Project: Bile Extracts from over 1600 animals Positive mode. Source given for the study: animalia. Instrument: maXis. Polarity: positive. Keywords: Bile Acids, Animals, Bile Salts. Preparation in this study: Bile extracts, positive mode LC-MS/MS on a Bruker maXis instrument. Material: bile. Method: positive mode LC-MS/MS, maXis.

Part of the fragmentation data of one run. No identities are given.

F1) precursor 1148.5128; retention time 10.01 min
BEGIN PEAKS
146.955|4
146.985|7
184.074|4
226.954|4
359.033|5
625.524|10
749.482|15
749.526|10
750.510|8
751.511|6
782.573|9
808.428|9
808.578|100
809.471|6
809.581|32
810.592|18
811.544|4
811.606|6
858.601|7
876.542|8
876.586|10
877.585|10
END PEAKS

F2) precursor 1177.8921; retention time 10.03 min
BEGIN PEAKS
184.074|47
723.493|8
749.504|15
752.478|7
756.515|9
760.581|11
780.548|16
782.442|11
782.472|10
782.565|52
783.554|14
784.564|7
786.578|23
787.598|10
788.609|10
808.589|100
809.519|23
809.579|35
810.568|19
810.615|12
876.555|8
876.589|11
END PEAKS

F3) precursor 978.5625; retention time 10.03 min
BEGIN PEAKS
410.866|7
625.544|5
626.519|6
749.458|12
749.518|20
780.537|9
782.496|6
782.563|27
783.502|6
783.590|7
808.581|100
809.576|47
810.573|33
811.603|14
834.604|5
848.547|5
876.600|8
877.526|6
877.584|10
952.191|5
975.638|5
976.547|5
END PEAKS

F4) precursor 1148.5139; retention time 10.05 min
BEGIN PEAKS
146.960|4
146.984|4
184.072|5
603.524|4
625.519|7
626.501|4
749.511|21
750.540|6
751.479|4
782.545|4
784.586|5
808.338|4
808.438|7
808.584|100
809.428|4
809.467|6
809.595|44
810.584|17
834.584|6
876.509|6
876.579|11
877.588|6
END PEAKS

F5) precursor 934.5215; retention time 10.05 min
BEGIN PEAKS
146.982|48
164.975|7
164.995|10
184.078|11
465.234|8
603.527|10
604.509|7
604.557|8
625.508|41
626.485|10
626.532|9
749.511|45
750.494|12
750.522|14
808.417|11
808.459|9
808.590|100
809.458|7
809.502|9
809.573|40
809.660|7
810.592|16
END PEAKS

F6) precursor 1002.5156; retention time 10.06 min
BEGIN PEAKS
146.983|35
164.995|7
339.170|6
525.318|6
603.510|9
604.536|11
625.447|6
625.520|20
626.509|8
749.510|32
750.464|8
750.521|21
782.575|7
808.396|6
808.454|7
808.510|19
808.583|100
809.585|55
810.500|8
810.580|19
811.579|6
876.580|9
END PEAKS

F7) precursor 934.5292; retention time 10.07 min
BEGIN PEAKS
146.982|45
209.125|8
465.231|8
603.532|14
604.534|9
625.426|7
625.514|33
626.513|15
628.509|7
723.503|6
749.514|52
750.492|16
782.577|9
783.571|6
798.490|8
808.589|100
809.597|50
810.531|9
810.567|13
811.579|9
866.532|14
868.500|6
END PEAKS

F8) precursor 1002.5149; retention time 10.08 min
BEGIN PEAKS
146.982|17
280.103|4
603.537|5
605.533|5
625.501|13
626.530|9
627.516|7
749.506|39
750.411|4
750.503|19
751.501|5
782.485|7
782.563|11
798.479|5
808.589|100
809.592|37
810.510|6
810.588|16
811.574|7
834.597|5
876.587|6
935.585|5
END PEAKS

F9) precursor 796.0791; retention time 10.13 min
BEGIN PEAKS
146.983|20
184.017|5
184.074|100
185.075|5
577.484|4
577.534|4
599.494|5
603.523|5
625.518|11
626.478|4
626.522|4
723.498|10
735.527|5
737.521|8
749.520|14
750.504|7
782.566|21
783.534|4
783.584|6
786.542|5
786.602|15
787.607|9
END PEAKS

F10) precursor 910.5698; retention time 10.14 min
BEGIN PEAKS
143.116|6
146.983|13
226.949|6
305.978|6
625.513|16
626.495|7
723.489|9
749.505|22
780.565|6
781.543|9
782.564|22
783.560|8
783.619|6
784.531|6
808.401|6
808.586|100
809.519|19
809.596|67
810.606|21
811.597|8
876.584|11
908.758|6
END PEAKS

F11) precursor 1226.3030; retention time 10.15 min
BEGIN PEAKS
146.982|16
355.058|16
356.075|10
371.099|11
372.090|9
373.096|13
429.100|8
446.082|6
447.105|6
625.486|7
626.525|9
749.474|6
749.515|12
750.525|7
780.557|8
782.572|22
783.577|11
808.583|100
809.584|44
810.524|8
810.594|11
1226.308|49
END PEAKS

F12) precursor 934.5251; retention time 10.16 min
BEGIN PEAKS
146.980|39
226.951|9
465.221|8
603.505|12
603.536|16
604.555|8
625.507|28
626.515|13
749.509|38
750.517|20
782.508|7
782.562|11
783.571|11
798.365|6
798.503|8
808.442|9
808.583|100
809.501|7
809.586|47
810.575|16
866.506|7
931.575|7
END PEAKS

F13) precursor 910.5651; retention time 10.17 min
BEGIN PEAKS
146.983|7
166.097|6
184.071|8
239.092|4
305.977|7
625.526|11
660.960|4
723.524|7
749.310|5
749.391|6
749.505|15
751.488|5
780.564|5
782.539|9
783.591|7
808.474|15
808.581|100
809.586|33
810.582|13
811.583|4
876.578|9
908.492|4
END PEAKS

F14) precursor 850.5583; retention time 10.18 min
BEGIN PEAKS
146.958|15
146.983|98
164.991|8
577.517|24
597.476|8
598.485|9
599.505|43
600.508|27
721.494|11
722.444|8
723.494|63
724.492|19
725.530|7
780.517|12
780.561|19
781.502|7
781.551|12
782.398|7
782.451|18
782.573|100
783.573|39
784.561|13
END PEAKS

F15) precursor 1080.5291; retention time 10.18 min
BEGIN PEAKS
146.980|13
625.449|5
625.508|12
626.520|5
627.530|4
749.388|4
749.496|20
750.495|7
750.521|8
751.516|6
780.572|5
808.437|6
808.577|100
809.357|4
809.475|4
809.586|57
810.500|4
810.597|25
811.596|6
876.549|4
877.579|5
945.554|4
END PEAKS

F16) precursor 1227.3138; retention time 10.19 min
BEGIN PEAKS
146.984|11
355.065|14
357.063|12
373.097|11
625.449|9
625.520|31
749.429|12
749.511|20
750.497|14
782.565|21
783.553|12
784.582|11
808.454|13
808.578|100
809.582|42
810.588|37
811.623|12
858.593|9
876.574|9
1225.197|13
1225.312|60
1227.306|66
END PEAKS

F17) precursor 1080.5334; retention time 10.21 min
BEGIN PEAKS
146.983|17
184.069|4
421.242|7
603.526|6
625.479|9
625.516|10
626.492|4
626.528|4
749.523|26
750.521|15
751.517|3
782.577|5
808.366|4
808.442|10
808.576|100
809.460|8
809.518|20
809.588|54
810.586|25
811.585|3
876.578|4
877.541|3
END PEAKS

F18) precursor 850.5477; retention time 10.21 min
BEGIN PEAKS
146.982|100
184.068|8
575.511|7
577.465|7
577.517|14
578.541|9
597.452|8
597.485|10
598.460|7
599.319|7
599.494|43
600.508|10
601.512|8
721.435|10
721.490|21
723.498|59
724.484|18
780.550|25
781.552|10
782.565|84
783.571|33
784.570|13
END PEAKS

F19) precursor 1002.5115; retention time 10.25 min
BEGIN PEAKS
146.980|19
226.947|10
299.060|11
357.082|7
371.090|11
421.222|13
429.068|7
599.503|7
625.506|16
626.523|8
723.469|6
749.509|34
750.512|20
782.566|12
798.489|9
799.497|8
808.430|8
808.585|100
809.582|51
810.461|7
810.535|6
810.601|13
END PEAKS

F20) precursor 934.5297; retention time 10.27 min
BEGIN PEAKS
146.982|82
184.079|11
542.246|11
603.544|21
604.541|12
625.426|10
625.512|45
626.513|18
626.576|9
749.412|15
749.508|46
750.500|25
751.509|8
780.554|14
782.545|9
798.476|24
799.509|16
800.507|9
808.585|100
809.585|39
810.592|16
811.541|10
END PEAKS

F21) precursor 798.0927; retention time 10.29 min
BEGIN PEAKS
146.984|18
184.073|100
185.066|5
542.244|6
599.498|7
603.533|4
625.517|15
626.520|5
723.499|4
749.516|12
750.520|9
751.514|4
782.560|19
783.525|5
783.581|5
786.602|17
787.601|8
794.556|5
795.521|5
795.590|4
795.624|4
796.500|4
END PEAKS

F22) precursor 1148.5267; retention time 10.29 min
BEGIN PEAKS
146.958|7
146.990|14
359.041|5
625.464|9
625.527|9
626.526|8
630.142|6
749.432|13
749.499|16
750.532|11
782.574|9
808.238|8
808.422|8
808.580|100
809.583|80
810.515|12
810.600|25
811.540|5
811.584|8
876.587|25
877.479|11
877.610|9
END PEAKS

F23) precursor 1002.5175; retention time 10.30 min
BEGIN PEAKS
146.984|28
421.230|8
459.304|6
603.529|6
625.420|9
625.514|21
626.513|6
749.392|7
749.459|9
749.518|23
750.514|16
782.548|9
783.568|11
797.499|5
798.382|6
798.518|14
799.525|6
808.442|8
808.576|100
809.596|40
810.582|15
866.513|9
END PEAKS

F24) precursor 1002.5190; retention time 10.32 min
BEGIN PEAKS
146.982|24
403.282|7
421.240|17
604.540|8
625.508|22
723.424|6
749.500|40
750.508|15
750.550|12
782.544|11
783.589|6
784.568|7
798.390|9
798.482|20
799.491|7
808.363|8
808.583|100
809.463|8
809.518|14
809.578|48
810.545|11
867.388|6
END PEAKS

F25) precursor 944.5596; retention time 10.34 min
BEGIN PEAKS
146.982|44
164.995|3
465.234|3
603.535|12
604.540|4
625.516|36
626.520|15
749.511|40
750.513|18
751.507|5
808.360|3
808.581|100
809.591|48
810.528|5
810.587|16
811.596|3
END PEAKS

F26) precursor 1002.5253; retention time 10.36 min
BEGIN PEAKS
146.985|26
163.065|6
226.951|8
421.214|8
591.545|6
625.514|17
626.485|6
626.516|16
723.497|9
749.502|27
750.517|9
782.562|13
783.573|6
798.485|20
799.499|13
800.518|7
808.294|6
808.405|5
808.579|100
809.477|12
809.586|42
810.593|21
END PEAKS

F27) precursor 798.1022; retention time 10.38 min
BEGIN PEAKS
146.981|20
184.074|100
185.077|6
542.247|6
577.523|4
603.535|5
625.514|11
626.500|4
723.486|4
737.512|5
749.511|13
750.519|4
782.568|16
783.580|8
786.592|16
787.500|4
787.585|6
787.618|9
794.615|4
795.569|4
796.546|8
796.599|8
END PEAKS

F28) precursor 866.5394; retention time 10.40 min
BEGIN PEAKS
146.981|40
164.991|9
264.018|10
465.246|8
542.260|12
603.503|11
603.538|12
604.545|8
625.417|8
625.511|50
626.514|23
749.429|14
749.495|42
750.513|24
798.380|9
798.489|42
799.490|48
800.495|11
808.588|100
809.579|48
810.509|8
810.586|11
END PEAKS

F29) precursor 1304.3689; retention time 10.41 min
BEGIN PEAKS
625.475|5
626.550|5
749.507|12
750.518|10
751.519|5
782.542|7
783.496|4
783.571|8
808.474|14
808.581|100
809.585|35
810.453|4
810.586|19
811.585|7
811.628|7
834.625|4
876.573|21
877.522|4
877.566|11
END PEAKS

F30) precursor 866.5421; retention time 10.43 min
BEGIN PEAKS
122.058|10
146.984|84
184.076|10
542.250|28
603.535|34
604.539|11
625.510|56
626.522|23
749.501|55
750.527|26
751.515|15
782.559|10
798.343|8
798.491|50
799.494|37
800.482|14
808.577|100
809.432|8
809.511|14
809.584|20
810.579|12
811.574|11
END PEAKS

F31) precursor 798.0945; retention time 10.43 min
BEGIN PEAKS
146.982|21
184.073|100
185.070|7
542.253|5
625.522|19
626.515|6
723.498|5
736.541|4
737.506|4
749.499|13
750.495|5
782.570|14
783.560|4
786.542|6
786.596|14
787.557|4
787.606|8
794.602|5
795.552|5
795.591|5
796.519|4
796.586|9
END PEAKS

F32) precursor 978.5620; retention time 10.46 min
BEGIN PEAKS
226.958|17
625.524|8
749.445|5
749.497|17
750.517|17
782.581|16
783.555|9
808.427|6
808.579|100
809.448|5
809.587|53
810.563|22
810.611|9
811.551|5
811.598|5
876.507|9
876.560|14
976.607|5
END PEAKS

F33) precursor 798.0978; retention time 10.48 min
BEGIN PEAKS
146.983|27
164.990|3
184.073|100
185.078|14
542.251|9
599.500|6
614.529|4
625.458|4
625.527|11
626.522|9
723.464|5
723.524|4
737.511|4
749.507|9
750.501|6
782.569|13
783.563|5
786.608|15
787.596|5
794.594|3
795.625|3
796.584|7
END PEAKS

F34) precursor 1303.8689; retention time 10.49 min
BEGIN PEAKS
701.108|5
749.449|7
782.510|6
782.582|11
808.359|6
808.584|100
809.420|9
809.589|52
810.578|18
811.487|5
811.552|6
852.653|5
876.481|16
876.570|33
877.506|13
877.571|13
878.591|14
944.527|5
963.625|5
END PEAKS

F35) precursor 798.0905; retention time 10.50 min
BEGIN PEAKS
146.981|28
184.072|100
185.075|7
542.247|7
599.495|6
603.541|5
625.519|12
626.517|6
723.491|11
735.510|4
736.526|4
737.562|4
749.511|13
750.509|7
782.579|13
783.544|7
786.596|13
787.595|9
795.589|4
795.635|5
796.547|6
796.579|7
END PEAKS

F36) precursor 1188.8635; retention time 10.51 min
BEGIN PEAKS
184.047|8
184.074|26
749.448|5
749.489|7
749.527|6
780.550|8
781.553|5
782.567|31
783.494|4
783.566|12
784.572|4
786.509|7
786.607|18
787.587|6
808.578|100
809.443|7
809.583|31
810.507|4
810.599|11
850.421|6
876.559|6
877.571|8
END PEAKS

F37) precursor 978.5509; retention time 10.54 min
BEGIN PEAKS
240.121|4
362.922|5
421.215|4
625.510|5
749.503|9
750.512|5
752.514|5
782.574|10
783.608|8
808.412|9
808.579|100
809.516|16
809.585|47
810.525|4
810.585|20
811.611|4
834.604|6
841.518|5
876.528|9
876.578|18
877.578|5
908.525|4
END PEAKS

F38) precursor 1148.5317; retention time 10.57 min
BEGIN PEAKS
603.541|4
625.526|10
626.531|3
749.422|4
749.505|17
750.519|5
782.565|3
783.585|4
808.345|4
808.586|100
809.466|5
809.583|44
810.591|12
811.620|3
834.610|3
876.485|3
876.563|13
877.563|4
878.547|3
878.593|5
944.554|6
END PEAKS

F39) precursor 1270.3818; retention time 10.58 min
BEGIN PEAKS
626.509|4
749.499|7
782.586|7
783.579|6
785.596|4
808.350|10
808.402|8
808.451|8
808.583|100
809.407|5
809.448|6
809.587|63
810.594|20
811.592|5
834.578|9
876.582|23
877.563|11
944.559|4
END PEAKS

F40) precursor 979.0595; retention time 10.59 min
BEGIN PEAKS
114.051|6
146.983|6
226.947|7
313.161|6
340.157|5
625.490|5
626.530|9
749.507|9
750.526|9
782.529|9
783.564|6
808.470|7
808.592|100
809.510|17
809.588|56
810.505|5
810.585|20
876.436|5
876.569|9
877.563|10
877.614|6
975.819|6
END PEAKS

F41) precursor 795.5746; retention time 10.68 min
BEGIN PEAKS
146.980|21
184.072|100
603.533|5
613.520|7
625.523|12
627.537|5
723.474|5
724.503|5
735.522|6
736.466|5
736.541|7
737.521|5
749.459|8
749.508|16
750.496|6
751.523|5
780.528|6
782.575|15
783.580|7
786.581|8
786.617|8
787.616|7
END PEAKS

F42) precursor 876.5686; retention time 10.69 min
BEGIN PEAKS
146.981|74
164.992|4
465.233|3
603.531|23
604.529|9
625.418|4
625.515|52
626.515|22
627.519|7
749.375|4
749.504|52
750.510|26
751.511|7
808.580|100
809.467|5
809.584|48
810.589|14
811.597|3
END PEAKS

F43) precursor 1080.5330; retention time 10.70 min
BEGIN PEAKS
146.979|11
226.954|5
421.230|6
625.508|10
626.520|4
749.512|26
750.491|8
750.530|7
808.345|3
808.577|100
809.379|4
809.441|6
809.583|50
810.588|24
811.620|4
876.570|8
877.568|7
END PEAKS

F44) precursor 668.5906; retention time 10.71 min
BEGIN PEAKS
104.101|3
226.940|4
227.885|3
264.268|5
265.276|4
283.254|4
311.224|5
311.290|100
312.294|28
339.319|3
458.493|3
666.636|6
668.586|67
END PEAKS

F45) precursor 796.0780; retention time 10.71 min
BEGIN PEAKS
146.981|22
184.072|100
577.535|4
599.506|5
611.529|5
613.518|5
625.433|4
625.515|9
626.513|4
723.487|9
735.443|5
735.524|5
736.543|4
737.510|4
749.508|17
750.506|4
751.512|6
782.552|11
783.568|8
786.541|5
786.594|13
787.593|9
END PEAKS

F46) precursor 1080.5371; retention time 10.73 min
BEGIN PEAKS
146.981|13
226.949|7
421.222|3
625.521|12
626.526|7
749.508|23
750.511|11
782.567|4
808.411|4
808.576|100
809.588|50
810.583|13
876.566|4
877.569|5
END PEAKS

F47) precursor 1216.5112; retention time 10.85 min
BEGIN PEAKS
184.070|6
226.914|5
625.510|5
749.423|5
749.523|12
750.496|8
768.618|5
780.567|5
782.546|11
808.442|8
808.584|100
809.470|6
809.585|36
810.600|8
834.573|6
834.618|8
836.627|5
859.632|7
876.500|7
876.567|16
877.569|7
944.583|5
END PEAKS

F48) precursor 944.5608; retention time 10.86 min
BEGIN PEAKS
146.981|45
164.993|4
603.533|14
604.539|5
625.414|3
625.516|36
626.524|16
749.507|41
750.511|16
751.521|5
808.580|100
809.582|44
810.592|13
811.604|3
END PEAKS

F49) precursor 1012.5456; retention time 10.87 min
BEGIN PEAKS
146.982|17
603.529|5
604.534|3
625.518|14
626.528|7
749.507|28
750.501|14
752.516|3
808.372|4
808.580|100
809.586|48
810.592|13
811.577|4
876.583|7
END PEAKS

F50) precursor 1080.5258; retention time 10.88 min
BEGIN PEAKS
146.981|10
421.209|6
625.508|10
626.517|5
749.505|17
750.510|9
751.521|3
808.354|5
808.583|100
809.406|4
809.496|7
809.590|66
810.517|7
810.587|18
811.598|3
876.554|9
876.620|3
877.575|5
1077.272|9
1078.268|15
END PEAKS

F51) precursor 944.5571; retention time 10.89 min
BEGIN PEAKS
146.981|44
164.994|5
603.532|14
604.527|5
625.517|32
626.523|16
627.523|3
749.511|45
750.440|4
750.512|21
751.522|8
808.582|100
809.591|52
810.596|17
811.596|4
876.564|3
END PEAKS

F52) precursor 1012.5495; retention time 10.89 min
BEGIN PEAKS
146.982|17
603.531|5
625.513|12
626.523|8
749.511|22
750.510|13
751.530|5
808.427|5
808.584|100
809.452|5
809.586|49
810.521|4
810.591|11
811.587|4
876.578|8
877.572|5
END PEAKS

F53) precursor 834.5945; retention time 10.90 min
BEGIN PEAKS
125.001|5
146.981|100
147.985|6
184.076|32
185.080|4
491.256|6
627.546|6
629.499|5
629.546|15
630.547|11
649.517|18
650.523|11
651.528|48
652.543|21
653.553|8
773.510|16
774.522|5
775.521|35
776.511|13
832.542|5
832.606|9
834.585|30
END PEAKS

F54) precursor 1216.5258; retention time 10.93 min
BEGIN PEAKS
146.989|8
226.942|4
603.532|6
625.490|8
627.478|3
627.542|4
749.404|7
749.506|16
750.503|9
751.503|4
775.519|4
782.557|12
783.563|7
808.388|7
808.456|8
808.587|100
809.583|38
810.568|17
834.559|5
834.605|6
876.570|13
877.585|10
END PEAKS

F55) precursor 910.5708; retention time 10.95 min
BEGIN PEAKS
165.073|6
260.033|5
284.013|6
364.897|6
430.925|9
625.514|7
749.475|7
749.511|9
750.498|6
751.490|8
782.561|8
784.584|6
808.426|13
808.476|8
808.582|100
809.590|38
810.590|15
811.632|6
876.522|7
876.582|11
877.580|11
END PEAKS

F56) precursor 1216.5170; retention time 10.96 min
BEGIN PEAKS
146.953|4
146.981|12
184.077|12
625.507|4
626.508|7
723.439|5
724.512|5
749.439|5
749.503|11
750.511|7
751.467|6
782.569|14
808.427|7
808.589|100
809.443|5
809.589|59
810.585|19
811.593|6
834.516|5
834.589|9
876.578|13
877.560|7
END PEAKS

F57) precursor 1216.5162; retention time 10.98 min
BEGIN PEAKS
146.985|8
184.068|7
625.516|6
749.501|14
750.518|7
780.556|6
782.563|11
808.453|9
808.583|100
809.425|5
809.508|9
809.575|45
810.514|6
810.595|14
811.566|7
833.493|3
834.619|6
876.410|4
876.534|10
877.536|4
877.590|5
944.560|4
END PEAKS

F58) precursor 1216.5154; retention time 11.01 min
BEGIN PEAKS
146.983|10
184.080|8
297.074|5
430.914|5
603.559|6
625.516|8
749.499|13
750.528|7
773.513|7
780.577|6
782.530|7
782.570|10
783.545|5
808.422|9
808.579|100
809.578|35
810.585|17
811.588|9
834.611|7
876.564|12
877.577|10
944.574|8
END PEAKS

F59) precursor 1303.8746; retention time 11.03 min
BEGIN PEAKS
749.480|6
749.520|15
750.493|5
782.567|11
808.498|29
808.587|100
809.400|6
809.585|51
810.586|21
824.537|5
834.625|6
876.577|40
877.554|15
878.579|7
893.533|8
944.569|12
1302.369|5
END PEAKS

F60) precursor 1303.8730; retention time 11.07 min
BEGIN PEAKS
430.912|4
749.494|4
782.573|7
808.320|5
808.420|6
808.479|16
808.583|100
809.356|4
809.466|5
809.587|48
810.542|6
810.609|12
811.492|4
811.609|6
868.549|4
876.582|30
877.570|13
893.562|4
944.507|5
944.586|4
END PEAKS

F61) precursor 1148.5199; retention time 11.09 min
BEGIN PEAKS
377.268|3
421.258|4
630.597|5
749.534|4
750.505|5
808.349|4
808.426|7
808.587|100
809.585|45
810.605|16
811.601|7
834.583|4
876.573|45
877.403|3
877.586|17
878.545|8
878.607|6
944.552|7
END PEAKS

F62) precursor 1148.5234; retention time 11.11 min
BEGIN PEAKS
146.980|6
625.514|7
749.509|17
750.513|6
750.550|5
808.453|6
808.587|100
809.581|35
810.474|4
810.593|21
834.595|3
876.574|18
877.575|6
END PEAKS

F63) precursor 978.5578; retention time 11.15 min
BEGIN PEAKS
270.926|4
421.223|4
430.896|5
566.872|5
603.517|5
625.506|5
749.499|16
750.492|6
782.567|6
807.463|5
808.588|100
809.586|54
810.396|4
810.588|22
811.602|9
841.537|5
850.560|7
876.517|7
876.566|14
974.800|5
END PEAKS
